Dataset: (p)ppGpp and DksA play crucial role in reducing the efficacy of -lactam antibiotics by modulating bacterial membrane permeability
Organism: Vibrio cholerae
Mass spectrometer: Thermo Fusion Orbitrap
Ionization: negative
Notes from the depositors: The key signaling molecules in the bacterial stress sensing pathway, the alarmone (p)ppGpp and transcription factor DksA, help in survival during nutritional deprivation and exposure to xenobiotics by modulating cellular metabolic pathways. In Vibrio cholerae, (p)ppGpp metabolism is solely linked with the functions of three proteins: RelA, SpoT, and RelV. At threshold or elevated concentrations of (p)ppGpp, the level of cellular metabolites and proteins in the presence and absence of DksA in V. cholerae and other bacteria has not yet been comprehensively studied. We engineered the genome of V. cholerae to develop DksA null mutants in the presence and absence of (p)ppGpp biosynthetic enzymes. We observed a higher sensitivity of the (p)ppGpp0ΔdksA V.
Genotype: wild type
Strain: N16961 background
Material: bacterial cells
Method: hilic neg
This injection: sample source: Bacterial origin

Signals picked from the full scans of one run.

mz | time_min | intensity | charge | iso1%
317.8487 | 2.42 | 6.6e3 | - | -
111.0083 | 2.42 | 6.6e3 | - | -
155.0320 | 2.42 | 6.5e3 | - | -
236.9713 | 2.42 | 6.5e3 | - | -
169.8337 | 2.42 | 5.8e3 | - | -
199.8050 | 2.45 | 4.9e4 | - | -
255.9615 | 2.45 | 3.7e4 | - | -
290.0646 | 2.45 | 2.9e4 | - | -
378.8048 | 2.45 | 2.6e4 | - | -
376.8076 | 2.45 | 2.6e4 | - | -
422.9156 | 2.45 | 2.4e4 | - | -
214.9656 | 2.45 | 2.2e4 | - | -
302.8752 | 2.45 | 2.1e4 | - | -
112.0168 | 2.45 | 2.1e4 | - | -
238.9714 | 2.45 | 1.8e4 | - | -
127.0148 | 2.45 | 1.7e4 | - | -
452.7375 | 2.45 | 1.7e4 | - | -
436.7636 | 2.45 | 1.2e4 | - | -
528.6675 | 2.45 | 1.1e4 | - | -
454.7346 | 2.45 | 9.9e3 | - | -
99.0450 | 2.45 | 9.9e3 | - | -
600.6029 | 2.45 | 9.8e3 | - | -
315.8515 | 2.45 | 9.4e3 | - | -
83.0500 | 2.45 | 7.3e3 | - | -
362.8308 | 2.45 | 6.9e3 | - | -
510.6963 | 2.45 | 6.8e3 | - | -
203.0092 | 2.45 | 6.3e3 | - | -
286.9013 | 2.45 | 6.2e3 | - | -
263.8897 | 2.45 | 5.6e3 | - | -
156.0068 | 2.48 | 4.0e4 | - | -
218.9833 | 2.48 | 3.3e4 | - | -
281.0879 | 2.48 | 2.1e4 | - | -
329.0045 | 2.48 | 1.8e4 | - | -
252.9870 | 2.48 | 1.7e4 | - | -
304.8723 | 2.48 | 1.6e4 | - | -
243.0278 | 2.48 | 1.5e4 | - | -
380.8023 | 2.48 | 1.4e4 | - | -
310.9019 | 2.48 | 1.4e4 | - | -
220.9804 | 2.48 | 1.0e4 | - | -
450.7401 | 2.48 | 8.1e3 | - | -
440.9107 | 2.48 | 6.5e3 | - | -
161.0454 | 2.50 | 3.0e4 | - | -
213.1245 | 2.50 | 2.9e4 | - | -
213.8892 | 2.50 | 2.7e4 | - | -
215.8863 | 2.50 | 1.9e4 | - | -
291.0486 | 2.50 | 1.4e4 | - | -
201.0255 | 2.50 | 8.5e3 | - | -
187.0014 | 2.53 | 4.4e4 | - | -
282.9976 | 2.53 | 4.2e4 | - | -
157.0140 | 2.53 | 3.4e4 | - | -
422.1068 | 2.53 | 2.9e4 | - | -
267.0237 | 2.53 | 1.8e4 | - | -
233.0084 | 2.53 | 1.8e4 | - | -
103.0399 | 2.56 | 4.7e4 | - | -
320.8703 | 2.56 | 4.6e4 | - | -
217.0031 | 2.56 | 4.3e4 | - | -
172.9857 | 2.56 | 3.8e4 | - | -
146.9829 | 2.56 | 3.0e4 | - | -
221.0667 | 2.56 | 2.6e4 | - | -
171.0275 | 2.56 | 1.5e4 | - | -
125.0009 | 2.56 | 1.4e4 | - | -
310.8224 | 2.56 | 1.2e4 | - | -
336.9515 | 2.56 | 1.2e4 | - | -
312.8195 | 2.56 | 1.1e4 | - | -
261.8926 | 2.56 | 9.4e3 | - | -
227.1038 | 2.56 | 9.3e3 | - | -
110.0246 | 2.56 | 7.1e3 | - | -
244.9683 | 2.56 | 6.6e3 | - | -
200.0564 | 2.56 | 6.2e3 | - | -
618.4452 | 2.56 | 5.7e3 | - | -
348.9254 | 2.56 | 5.3e3 | - | -
303.0835 | 2.59 | 4.4e4 | 1 | 17
164.9538 | 2.59 | 3.1e4 | - | -
201.0381 | 2.59 | 2.7e4 | - | -
92.0252 | 2.59 | 2.4e4 | - | -
302.8993 | 2.59 | 2.3e4 | - | -
311.0986 | 2.59 | 1.7e4 | - | -
225.0630 | 2.59 | 1.6e4 | - | -
267.0726 | 2.59 | 1.2e4 | - | -
166.8605 | 2.59 | 1.1e4 | - | -
414.1269 | 2.59 | 1.1e4 | - | -
148.9799 | 2.59 | 1.1e4 | - | -
386.7520 | 2.59 | 1.0e4 | - | -
162.8423 | 2.59 | 8.4e3 | - | -
309.0955 | 2.59 | 8.1e3 | - | -
581.8695 | 2.59 | 7.9e3 | - | -
108.0215 | 2.59 | 7.6e3 | - | -
134.8660 | 2.59 | 7.5e3 | - | -
357.7188 | 2.59 | 7.0e3 | - | -
361.7134 | 2.59 | 7.0e3 | - | -
585.8640 | 2.59 | 6.3e3 | - | -
343.0000 | 2.59 | 6.3e3 | - | -
511.9315 | 2.59 | 6.1e3 | - | -
286.9254 | 2.59 | 5.5e3 | - | -
356.8293 | 2.59 | 5.4e3 | - | -
509.5782 | 2.59 | 5.2e3 | - | -
171.9468 | 2.62 | 4.8e4 | - | -
118.9181 | 2.62 | 4.0e4 | - | -
356.1214 | 2.62 | 3.8e4 | - | -
263.0190 | 2.62 | 3.1e4 | - | -
